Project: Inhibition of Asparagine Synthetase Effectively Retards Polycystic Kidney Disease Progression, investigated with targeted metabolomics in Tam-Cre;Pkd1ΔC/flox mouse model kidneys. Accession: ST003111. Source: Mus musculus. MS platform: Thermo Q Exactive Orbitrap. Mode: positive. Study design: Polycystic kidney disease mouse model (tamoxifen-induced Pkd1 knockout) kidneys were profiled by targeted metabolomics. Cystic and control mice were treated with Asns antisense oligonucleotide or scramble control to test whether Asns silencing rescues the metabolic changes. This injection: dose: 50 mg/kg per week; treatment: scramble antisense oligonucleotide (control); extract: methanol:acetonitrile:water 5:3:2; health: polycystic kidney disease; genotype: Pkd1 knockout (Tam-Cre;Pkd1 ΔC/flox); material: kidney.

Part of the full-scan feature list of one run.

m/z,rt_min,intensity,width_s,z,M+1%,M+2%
222.029,0.65,4.0e6,1,-,-,-
169.058,0.65,2.0e6,1,-,-,-
162.112,0.65,1.0e8,1,1,8,-
280.092,0.65,7.3e7,1,1,8,1
147.076,0.65,2.5e7,1,1,5,-
90.055,0.65,1.7e7,1,1,3,-
148.004,0.65,1.3e7,1,1,2,4
118.061,0.65,1.1e7,1,-,-,-
441.176,0.65,7.9e6,1,1,14,-
216.063,0.65,5.6e6,2,1,5,-
76.039,0.65,5.3e6,1,-,-,-
163.978,0.65,4.5e6,1,-,-,-
142.026,0.65,3.2e6,2,-,-,-
530.121,0.65,2.9e6,1,1,12,-
405.107,0.65,2.3e6,1,1,10,-
258.110,0.66,5.2e8,1,1,9,1
148.060,0.66,8.7e7,1,-,-,-
184.073,0.66,4.5e7,1,1,6,1
515.213,0.66,2.1e7,1,1,14,-
130.050,0.66,1.3e7,1,1,4,-
118.086,0.66,1.2e7,1,-,-,-
134.045,0.66,1.0e7,1,1,4,-
132.077,0.66,7.9e6,1,-,-,-
120.066,0.66,4.0e6,1,-,-,-
214.051,0.66,2.9e6,1,-,-,-
102.055,0.66,2.8e6,1,-,-,-
523.105,0.66,2.6e6,1,-,-,-
427.095,0.66,2.2e6,1,-,-,-
84.045,0.66,2.0e6,1,-,-,-
398.033,0.66,2.0e6,1,-,-,-
633.154,0.66,1.9e6,1,-,-,-
126.022,0.66,2.4e7,1,1,2,4
251.037,0.66,5.2e6,1,-,-,-
279.191,0.66,2.3e6,1,-,-,-
375.189,0.66,2.0e6,1,-,-,-
133.080,0.66,2.0e6,1,-,-,-
193.155,0.66,1.8e6,1,-,-,-
235.165,0.66,2.6e7,1,-,-,-
249.156,0.66,1.2e7,1,-,-,-
146.118,0.66,2.6e6,1,-,-,-
221.186,0.66,2.1e6,1,1,9,-
118.086,0.67,8.0e7,1,-,-,-
332.562,0.67,3.4e7,1,2,24,-
664.117,0.67,1.2e7,1,1,23,5
116.071,0.68,5.3e6,1,1,7,-
308.091,0.68,3.2e8,1,1,10,4
204.123,0.68,1.8e8,1,1,10,1
348.070,0.68,6.6e7,1,1,11,1
307.083,0.68,6.2e7,1,2,24,-
160.133,0.68,5.5e7,1,1,8,-
162.076,0.68,4.4e7,1,1,6,-
134.027,0.68,2.7e7,1,1,4,5
218.139,0.68,2.4e7,1,1,10,-
268.104,0.68,2.4e7,1,1,10,-
137.046,0.68,2.0e7,1,1,5,6
613.159,0.68,1.2e7,1,1,20,6
230.096,0.68,1.1e7,1,1,8,4
248.149,0.68,1.0e7,1,1,11,-
358.113,0.68,8.9e6,1,1,14,-
182.081,0.68,8.5e6,1,1,11,-
232.154,0.68,7.7e6,1,1,10,-
322.107,0.68,6.8e6,1,1,11,-
123.055,0.68,5.8e6,1,1,7,-
349.054,0.68,5.7e6,1,1,11,-
615.175,0.68,5.3e6,1,-,-,-
193.068,0.68,4.4e6,1,-,-,-
269.088,0.68,4.3e6,1,-,-,-
148.043,0.68,4.2e6,1,-,-,-
192.159,0.68,4.1e6,1,-,-,-
191.048,0.68,4.0e6,1,1,8,-
102.128,0.68,3.5e6,1,-,-,-
158.118,0.68,3.5e6,1,1,8,-
153.041,0.68,3.2e6,1,-,-,-
364.065,0.68,3.0e6,2,1,11,-
655.154,0.68,2.9e6,1,-,-,-
309.089,0.68,2.7e6,1,-,-,-
385.129,0.68,2.7e6,1,-,-,-
72.081,0.68,2.4e6,1,-,-,-
304.150,0.68,2.4e6,1,-,-,-
229.155,0.68,2.3e6,1,-,-,-
290.135,0.68,2.3e6,1,1,13,-
277.103,0.68,2.2e6,1,-,-,-
179.048,0.68,2.1e6,1,-,-,-
251.070,0.68,2.1e6,1,-,-,-
330.073,0.68,1.9e6,1,-,-,-
260.149,0.68,1.9e6,1,-,-,-
247.129,0.68,1.8e6,1,-,-,-
132.102,0.69,4.5e7,1,1,6,-
166.086,0.69,1.2e7,1,1,12,-
86.097,0.69,6.8e6,1,-,-,-
262.165,0.69,3.5e6,1,-,-,-
147.076,0.69,2.2e6,2,-,-,-
276.144,0.69,2.2e6,1,-,-,-
290.160,0.69,1.9e6,1,-,-,-
261.144,0.69,1.8e6,1,-,-,-
98.984,0.69,6.7e6,1,-,-,-
205.097,0.69,2.1e6,2,-,-,-
118.086,0.70,1.6e7,3,-,-,-
98.984,0.71,1.0e7,1,-,-,-
98.984,0.71,1.3e7,1,-,-,-
126.022,0.71,8.0e6,2,-,-,-
98.984,0.72,1.2e7,3,-,-,-
98.984,0.75,8.1e6,2,-,-,-
98.984,0.76,5.8e6,1,-,-,-
308.091,0.86,2.3e7,2,1,11,4
307.083,0.87,8.7e6,1,2,23,-
137.046,0.87,3.1e6,2,1,5,2
123.055,0.87,2.8e6,1,1,5,1
268.104,0.88,5.4e6,2,1,12,-
333.570,0.88,1.9e6,2,2,23,-
98.512,0.88,3.3e6,6,-,-,-
172.977,0.91,2.3e6,15,1,4,-
132.102,0.91,3.1e6,2,1,8,-
132.102,0.93,3.3e6,5,-,-,-
98.512,1.00,3.3e6,1,-,-,-
98.512,1.02,3.4e6,2,-,-,-
89.507,1.07,1.9e6,4,-,-,-
89.507,1.12,1.8e6,2,-,-,-
98.512,1.12,3.7e6,6,-,-,-
89.507,1.15,1.9e6,1,-,-,-
98.512,1.15,3.8e6,4,-,-,-
89.507,1.17,1.9e6,2,-,-,-
158.961,1.18,3.5e6,12,-,-,-
99.512,1.18,1.8e6,6,-,-,-
98.512,1.21,3.9e6,2,-,-,-
89.507,1.21,2.0e6,1,-,-,-
98.512,1.21,3.8e6,4,-,-,-
158.961,1.22,3.8e6,5,-,-,-
89.507,1.25,1.9e6,2,-,-,-
89.507,1.28,1.9e6,1,-,-,-
99.512,1.28,1.8e6,5,-,-,-
98.512,1.28,3.8e6,2,-,-,-
98.512,1.31,4.0e6,1,-,-,-
89.507,1.31,1.9e6,2,-,-,-
89.507,1.38,1.8e6,4,-,-,-
98.512,1.38,3.8e6,5,-,-,-
99.512,1.39,1.8e6,1,-,-,-
98.512,1.39,3.6e6,2,-,-,-
89.507,1.40,1.8e6,5,-,-,-
99.512,1.41,1.9e6,5,1,2,-
98.512,1.47,3.7e6,2,-,-,-
98.512,1.48,3.8e6,1,-,-,-
99.512,1.48,1.9e6,1,-,-,-
98.512,1.49,3.6e6,1,-,-,-
89.507,1.50,1.8e6,4,-,-,-
99.512,1.50,1.8e6,2,-,-,-
98.512,1.52,3.5e6,2,-,-,-
99.512,1.60,1.8e6,4,-,-,-
89.507,1.60,1.8e6,4,-,-,-
158.961,1.71,4.6e6,28,-,-,-
186.956,1.73,1.8e6,10,1,5,-
158.961,1.75,4.4e6,5,-,-,-
232.154,1.75,2.5e6,1,1,12,-
298.097,1.75,8.8e6,1,1,11,4
176.074,1.76,4.9e6,1,1,7,4
261.131,1.76,2.0e6,1,1,9,-
239.149,1.76,1.9e6,1,1,11,-
89.507,1.76,1.9e6,4,-,-,-
291.163,1.77,1.3e7,1,2,32,-
205.097,1.77,1.0e7,1,1,12,-
188.071,1.77,7.2e6,1,1,12,-
276.158,1.77,6.2e6,1,2,31,-
261.144,1.77,4.8e6,1,1,12,1
306.169,1.77,3.6e6,1,2,27,-
111.020,1.78,2.6e6,6,-,-,-
110.020,1.78,2.5e6,4,-,-,-
344.228,1.79,2.2e6,1,1,16,-
388.254,1.79,1.9e6,1,1,16,-
226.144,1.80,1.9e6,1,1,12,-
210.135,1.80,4.9e6,1,1,9,-
190.090,1.80,2.4e6,1,1,8,4
89.507,1.81,2.4e6,2,-,-,-
241.204,1.81,5.7e6,1,2,31,-
98.512,1.81,5.1e6,2,-,-,-
260.186,1.82,4.4e6,1,1,13,-
316.212,1.82,2.6e6,1,1,15,-
89.507,1.82,2.8e6,2,-,-,-
98.512,1.83,5.0e6,1,-,-,-
110.020,1.84,4.7e6,4,-,-,-
342.264,1.84,5.3e6,1,1,20,-
188.074,1.84,1.9e6,1,1,10,-
111.020,1.85,4.8e6,4,-,-,-
204.105,1.85,4.3e6,1,1,10,4
80.050,1.86,2.6e6,4,-,-,-
110.020,1.87,5.8e6,1,-,-,-
288.217,1.87,3.8e6,1,1,16,-
520.340,1.87,4.5e6,3,1,28,4
98.512,1.88,5.6e6,4,-,-,-
403.233,1.88,3.3e6,90,1,23,-
218.139,1.88,2.9e6,1,1,11,-
174.112,1.88,2.4e6,2,1,8,-
246.243,1.89,3.6e6,1,1,15,-
482.361,1.89,2.5e6,5,1,24,5
115.075,1.90,4.0e6,2,1,7,-
110.020,1.90,7.5e6,3,-,-,-
274.184,1.90,1.8e6,1,1,12,-
80.050,1.91,3.3e6,3,-,-,-
89.507,1.91,3.1e6,12,-,-,-
111.020,1.92,9.0e6,5,-,-,-
98.512,1.93,4.8e6,1,-,-,-
316.248,1.93,3.3e6,1,1,16,-
185.115,1.93,3.1e6,2,1,8,-
109.101,1.93,3.1e6,1,1,11,-
99.512,1.93,2.0e6,10,-,-,-
163.133,1.93,1.9e6,2,1,8,-
110.020,1.94,7.8e6,4,1,1,44
127.112,1.94,2.0e6,2,1,8,-
98.512,1.94,4.8e6,10,-,-,-
109.101,1.94,4.4e6,1,1,8,-
80.050,1.96,4.4e6,3,-,-,-
111.020,1.96,8.8e6,7,-,-,-
274.274,1.97,1.1e7,1,1,18,1
301.285,1.97,6.6e6,2,1,17,-
232.137,1.97,2.2e6,2,1,13,4
230.248,1.97,2.2e6,1,1,15,-
496.340,1.98,1.5e7,2,1,26,4
244.191,1.98,3.9e6,1,1,13,-
226.180,1.98,3.6e6,1,1,13,-
288.253,1.99,2.7e6,1,1,16,-
388.306,1.99,2.3e6,1,1,22,-
368.279,1.99,2.1e6,1,1,21,-
80.050,1.99,5.4e6,2,-,-,-
110.020,2.00,7.2e6,2,-,-,-
344.280,2.00,4.7e6,1,1,20,-
382.295,2.00,1.9e6,1,1,24,-
230.248,2.01,1.4e7,1,1,15,-
298.274,2.01,8.5e6,1,1,20,2
80.050,2.02,5.9e6,1,-,-,-
704.579,2.02,2.5e6,13,-,-,-
414.321,2.02,1.9e6,1,1,25,-
343.295,2.03,5.7e6,1,1,20,2
370.295,2.03,4.1e6,2,1,22,2
703.575,2.03,5.8e6,13,-,-,-
80.050,2.04,6.5e6,3,-,-,-
522.356,2.04,2.7e6,2,1,28,-
246.152,2.04,1.1e7,2,1,13,5
331.248,2.04,3.0e6,2,1,19,-
440.337,2.04,2.8e6,1,1,26,6
396.311,2.05,5.4e6,1,1,22,2
329.316,2.05,1.8e6,2,1,20,-
80.050,2.06,7.1e6,2,-,-,-
524.371,2.07,3.2e7,3,1,29,4
296.146,2.07,1.8e6,2,2,25,-
496.340,2.07,9.0e7,2,1,27,4
300.290,2.07,1.1e7,1,1,20,2
518.322,2.07,3.0e6,2,1,26,5
282.279,2.07,2.5e6,1,1,18,-
416.337,2.07,6.1e6,1,1,24,3
764.523,2.07,2.1e6,13,1,50,-
758.570,2.08,1.7e7,14,-,-,-
782.570,2.08,6.4e6,15,1,50,-
111.020,2.08,5.3e6,2,-,-,-
85.076,2.08,4.0e6,2,-,-,-
422.327,2.08,3.3e6,2,1,29,3
83.061,2.08,3.1e6,5,-,-,-
98.512,2.08,2.7e6,2,-,-,-
112.018,2.08,2.2e6,5,-,-,-
372.311,2.08,1.4e7,1,1,24,3
80.050,2.08,7.5e6,1,-,-,-
228.196,2.09,4.2e6,2,1,14,-
482.324,2.09,3.8e6,2,1,22,4
163.112,2.10,4.8e6,1,1,12,-
442.353,2.10,4.2e6,1,1,25,5
98.512,2.10,2.7e6,2,-,-,-
387.180,2.10,2.4e6,1,1,18,-
304.300,2.11,2.7e8,1,1,23,2
111.020,2.11,4.2e6,3,-,-,-
398.326,2.11,1.2e7,2,1,24,3
759.573,2.11,7.8e6,14,-,-,-
258.279,2.11,4.3e6,2,1,15,-
760.586,2.11,3.4e6,15,1,44,-
786.601,2.11,2.5e6,14,1,51,-
331.248,2.11,1.8e6,2,1,20,-
80.050,2.12,8.8e6,2,-,-,-
110.020,2.12,5.6e6,3,-,-,-
448.342,2.13,1.1e7,1,1,29,4
806.570,2.13,9.7e6,23,1,49,20
792.590,2.13,7.6e6,14,1,50,-
784.586,2.13,4.9e6,14,1,47,-
734.570,2.13,3.6e6,14,-,-,-
818.606,2.13,2.7e6,14,1,57,18
740.523,2.13,2.5e6,13,-,-,-
80.050,2.14,8.6e6,2,-,-,-
522.356,2.14,4.3e6,2,1,29,-
260.168,2.14,3.8e6,2,1,13,4
424.342,2.14,3.3e7,2,1,28,4
81.045,2.15,2.1e6,6,-,-,-
124.087,2.15,2.0e6,2,-,-,-
85.076,2.15,3.1e6,1,-,-,-
158.154,2.16,6.2e6,1,1,9,-
80.050,2.16,8.5e6,1,-,-,-
83.061,2.16,4.7e6,3,-,-,-
113.071,2.16,2.9e6,2,-,-,-
415.212,2.16,2.3e6,1,1,28,-
80.050,2.17,9.7e6,1,-,-,-
110.020,2.17,5.0e6,2,-,-,-
124.087,2.18,2.5e6,2,-,-,-
450.358,2.19,1.9e6,2,1,26,4
80.050,2.20,8.0e6,1,-,-,-
80.050,2.20,9.6e6,2,-,-,-
110.020,2.20,4.4e6,2,-,-,-
179.107,2.20,3.5e6,1,1,10,-
80.050,2.22,1.0e7,1,-,-,-
124.087,2.22,2.7e6,2,-,-,-
113.071,2.22,3.0e6,4,-,-,-
400.342,2.23,3.0e7,3,1,25,3
288.253,2.24,5.0e6,1,1,18,-
170.096,2.24,3.9e6,1,1,11,-
80.050,2.25,1.2e7,4,-,-,-
526.293,2.25,3.3e6,2,1,30,5
98.512,2.25,2.4e6,2,-,-,-
110.020,2.26,5.9e6,2,-,-,-
111.020,2.26,1.8e6,4,-,-,-
195.102,2.26,8.2e6,1,1,11,-
766.539,2.26,3.2e6,12,1,48,-
167.070,2.26,1.9e6,1,1,9,-
332.331,2.27,5.2e7,3,1,25,3
426.358,2.27,1.6e7,3,1,26,4
113.071,2.27,3.3e6,1,1,9,-
110.020,2.27,5.0e6,2,-,-,-
85.076,2.28,5.5e6,1,-,-,-
124.087,2.28,3.8e6,2,1,7,-
140.082,2.28,2.1e6,1,-,-,-
99.055,2.28,1.9e6,1,-,-,-
98.512,2.29,2.6e6,10,-,-,-
80.050,2.29,1.4e7,2,-,-,-
89.507,2.29,1.8e6,16,-,-,-
83.061,2.30,5.6e6,1,-,-,-
85.076,2.30,4.7e6,1,-,-,-
110.020,2.31,5.2e6,2,-,-,-
80.050,2.32,1.4e7,2,-,-,-
113.071,2.32,4.4e6,2,-,-,-
99.055,2.32,2.0e6,2,-,-,-
502.293,2.32,2.0e6,2,1,30,3
526.293,2.34,2.5e6,2,1,27,-
80.050,2.34,1.6e7,2,-,-,-
85.076,2.34,3.4e6,2,-,-,-
796.542,2.34,2.1e6,1,1,45,10
752.516,2.35,3.7e6,1,1,43,9
708.489,2.35,5.8e6,1,1,40,10
713.445,2.35,1.9e6,1,1,39,10
80.050,2.36,1.3e7,2,-,-,-
664.463,2.36,1.2e7,1,1,37,9
113.071,2.36,5.1e6,2,-,-,-
124.087,2.36,4.3e6,2,-,-,-
669.419,2.36,3.5e6,1,1,37,9
395.363,2.36,2.7e6,1,1,26,-
140.082,2.36,1.8e6,2,-,-,-
620.437,2.37,1.8e7,1,1,35,7
83.061,2.37,6.6e6,2,-,-,-
625.392,2.37,5.7e6,1,1,34,7
85.076,2.37,4.8e6,2,-,-,-
396.332,2.37,2.8e6,2,1,21,-
401.287,2.37,2.7e6,2,1,17,-
99.055,2.37,2.2e6,2,-,-,-
352.306,2.37,6.4e6,2,1,21,2
335.279,2.37,3.2e6,2,1,19,-
576.411,2.38,2.2e7,1,1,33,6
357.261,2.38,7.7e6,2,1,18,2
581.366,2.38,6.9e6,1,1,35,6
313.235,2.38,4.0e6,2,1,18,-
308.280,2.38,2.5e6,2,1,18,-
291.253,2.38,2.0e6,2,1,17,-
532.384,2.38,2.4e7,1,1,31,6
80.050,2.38,1.4e7,2,-,-,-
537.340,2.38,1.0e7,1,1,32,5
488.358,2.38,1.9e7,1,1,27,5
80.050,2.38,1.6e7,1,-,-,-
493.314,2.38,1.4e7,1,1,31,5
85.076,2.38,7.8e6,3,-,-,-
399.251,2.38,2.5e6,1,1,16,-
444.332,2.39,1.3e7,1,1,25,4
449.287,2.39,1.1e7,1,1,28,4
405.261,2.39,6.7e6,2,1,24,3
400.306,2.39,5.8e6,2,1,23,3
361.235,2.40,2.5e6,1,1,19,-
356.280,2.40,2.4e6,1,1,19,-
80.050,2.41,1.5e7,1,-,-,-
113.071,2.41,3.2e6,1,-,-,-
326.378,2.41,3.7e6,4,1,23,-
80.050,2.42,1.8e7,2,-,-,-
110.020,2.42,3.8e6,6,-,-,-
124.087,2.45,3.8e6,1,-,-,-
284.331,2.45,3.4e6,7,1,20,2
99.055,2.45,1.9e6,4,-,-,-
80.050,2.46,1.4e7,1,-,-,-
85.076,2.47,5.8e6,2,-,-,-
83.061,2.47,5.5e6,2,-,-,-
81.045,2.47,3.4e6,2,-,-,-
85.076,2.49,6.6e6,2,-,-,-
110.020,2.49,2.7e6,2,-,-,-
80.050,2.51,2.0e7,2,-,-,-
83.061,2.51,4.8e6,1,-,-,-
113.071,2.51,4.3e6,2,-,-,-
83.061,2.52,6.8e6,8,-,-,-
85.076,2.52,6.6e6,2,-,-,-
81.045,2.52,4.6e6,3,-,-,-
85.076,2.52,4.4e6,2,-,-,-
80.050,2.53,1.8e7,1,-,-,-
85.076,2.54,5.4e6,3,-,-,-
